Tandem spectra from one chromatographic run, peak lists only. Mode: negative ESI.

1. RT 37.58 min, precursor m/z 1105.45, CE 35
544.05|26  764.58|18  1087.74|19  1105.42|100

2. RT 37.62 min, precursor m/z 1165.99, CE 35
905.91|6  1006.01|100  1144.05|35

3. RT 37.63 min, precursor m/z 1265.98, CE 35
1106.16|100  1224.56|45

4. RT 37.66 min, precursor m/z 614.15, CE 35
408.87|22  552.00|49  568.11|69  570.08|11  595.66|39  596.77|73  605.51|100

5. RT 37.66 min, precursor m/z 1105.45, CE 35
893.95|32  1016.97|18  1033.84|50  1086.07|100  1087.39|42

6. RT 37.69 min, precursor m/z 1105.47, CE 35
744.23|9  999.82|22  1030.90|10  1085.88|66  1086.58|100

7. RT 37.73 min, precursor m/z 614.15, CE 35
255.24|30  500.15|37  545.74|48  567.85|18  585.72|17  591.48|13  596.22|80  597.06|58  604.90|100  613.94|17

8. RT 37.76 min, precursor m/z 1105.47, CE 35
920.53|32  1035.71|9  1082.94|26  1086.15|100  1088.36|11

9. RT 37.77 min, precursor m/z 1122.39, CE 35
1008.59|65  1048.55|21  1060.66|100  1103.36|34

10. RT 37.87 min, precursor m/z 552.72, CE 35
405.26|17  469.39|15  477.78|19  484.56|21  497.82|25  499.25|24  506.73|46  534.68|100  542.93|35  552.88|14

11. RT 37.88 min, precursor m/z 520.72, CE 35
377.39|31  436.96|74  451.86|54  453.09|100  476.29|63  490.05|33  497.26|38  501.62|32  503.39|44  511.89|49

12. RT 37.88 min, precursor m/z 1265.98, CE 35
744.28|7  1106.10|92  1201.89|10  1219.64|41  1246.57|11  1256.83|73  1258.20|100

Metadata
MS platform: LTQ-FT (Thermo Fisher Scientific)
Sample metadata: blank or medium control
Dataset: LC-MS analysis of parsley
